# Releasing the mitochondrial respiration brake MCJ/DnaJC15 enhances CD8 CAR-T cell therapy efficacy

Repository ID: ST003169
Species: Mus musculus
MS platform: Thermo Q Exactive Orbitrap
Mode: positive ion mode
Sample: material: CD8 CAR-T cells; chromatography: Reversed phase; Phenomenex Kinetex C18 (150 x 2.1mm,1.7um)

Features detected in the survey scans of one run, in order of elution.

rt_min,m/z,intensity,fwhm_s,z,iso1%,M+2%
2.06,185.117,7.1e4,3,-,-,-
2.06,271.190,6.5e4,1,-,-,-
2.06,281.138,6.4e4,1,-,-,-
2.06,786.602,1.1e6,16,1,45,17
2.06,790.560,1.1e6,13,-,-,-
2.06,748.528,8.1e5,12,-,-,-
2.06,520.340,7.6e5,9,-,-,-
2.06,704.579,6.4e5,13,1,21,-
2.06,804.555,4.7e5,14,-,-,-
2.06,651.443,3.9e5,15,-,-,-
2.06,190.126,2.8e5,3,-,-,-
2.06,788.544,2.6e5,12,1,55,-
2.06,822.567,2.5e5,12,-,-,-
2.06,762.591,2.0e5,12,-,-,-
2.06,357.167,1.7e5,3,-,-,-
2.06,90.008,1.4e5,2,-,-,-
2.06,704.414,1.2e5,13,-,-,-
2.06,660.424,1.1e5,11,-,-,-
2.06,716.450,1.1e5,12,-,-,-
2.06,767.542,1.0e5,16,-,-,-
2.06,646.409,9.8e4,11,-,-,-
2.06,718.430,7.9e4,10,-,-,-
2.06,279.217,7.5e4,2,-,-,-
2.06,793.576,7.3e4,5,-,-,-
2.06,769.559,6.9e4,7,-,-,-
2.06,757.622,6.6e4,8,-,-,-
2.06,78.175,6.1e4,9,-,-,-
2.06,677.422,6.0e4,8,-,-,-
2.06,746.606,5.9e4,9,-,-,-
2.07,163.075,9.6e5,3,1,11,-
2.07,239.128,7.6e5,3,1,15,-
2.07,813.685,1.8e5,11,1,50,-
2.07,406.748,1.3e5,13,-,-,-
2.07,689.422,1.1e5,11,-,-,-
2.07,821.600,9.6e4,12,-,-,-
2.07,776.579,9.3e4,14,-,-,-
2.07,566.345,7.8e4,12,-,-,-
2.07,678.398,7.4e4,12,-,-,-
2.07,522.319,5.7e4,3,-,-,-
2.07,432.311,2.9e5,3,1,27,-
2.07,365.170,2.8e5,3,-,-,-
2.07,272.222,2.1e5,3,-,-,-
2.07,841.577,1.9e5,14,-,-,-
2.07,430.280,1.7e5,3,-,-,-
2.07,787.670,8.4e4,15,-,-,-
2.07,795.536,7.8e4,6,-,-,-
2.07,388.246,7.7e4,2,-,-,-
2.07,69.070,7.1e4,3,-,-,-
2.07,136.022,6.1e4,2,-,-,-
2.07,225.185,5.5e4,2,-,-,-
2.07,413.253,4.6e5,3,1,27,-
2.07,214.253,2.4e5,4,-,-,-
2.07,480.309,1.9e5,9,-,-,-
2.07,417.740,1.4e5,12,-,-,-
2.07,435.235,1.4e5,3,-,-,-
2.07,692.414,1.2e5,10,-,-,-
2.07,175.148,1.1e5,3,-,-,-
2.07,864.575,8.4e4,14,-,-,-
2.07,412.291,8.4e4,2,-,-,-
2.07,570.356,8.2e4,6,-,-,-
2.07,821.553,7.6e4,13,-,-,-
2.07,290.211,7.6e4,2,-,-,-
2.07,370.295,6.8e4,2,-,-,-
2.07,255.232,6.4e4,6,-,-,-
2.07,812.672,6.3e4,2,-,-,-
2.07,779.542,5.4e4,3,-,-,-
2.08,775.568,4.1e5,14,-,-,-
2.08,250.178,3.6e5,3,-,-,-
2.08,199.029,1.9e5,29,-,-,-
2.08,668.415,1.8e5,6,1,37,-
2.08,269.138,1.7e5,3,-,-,-
2.08,211.169,1.5e5,4,-,-,-
2.08,84.286,1.4e5,15,-,-,-
2.08,766.574,1.4e5,17,-,-,-
2.08,768.556,1.3e5,8,-,-,-
2.08,732.610,1.2e5,13,-,-,-
2.08,868.607,9.6e4,12,-,-,-
2.08,546.488,9.0e4,8,-,-,-
2.08,84.510,6.4e4,13,-,-,-
2.08,694.430,5.9e4,9,-,-,-
2.08,224.988,5.2e4,2,-,-,-
2.08,544.340,1.2e6,13,-,-,-
2.08,772.549,1.2e6,14,-,-,-
2.08,784.586,6.7e5,17,-,-,-
2.08,732.555,6.4e5,16,1,52,-
2.08,814.560,5.7e5,14,-,-,-
2.08,343.286,5.5e5,13,-,-,-
2.08,751.547,5.1e5,20,1,34,-
2.08,800.581,4.4e5,15,-,-,-
2.08,826.597,3.5e5,16,-,-,-
2.08,742.575,3.1e5,17,1,49,-
2.08,521.343,2.4e5,10,-,-,-
2.08,825.585,2.2e5,11,-,-,-
2.08,88.062,2.2e5,21,-,-,-
2.08,213.147,2.1e5,6,-,-,-
2.08,500.380,1.7e5,3,-,-,-
2.08,324.202,1.6e5,3,-,-,-
2.08,667.402,1.4e5,10,-,-,-
2.08,100.076,1.4e5,38,-,-,-
2.08,90.008,1.3e5,1,-,-,-
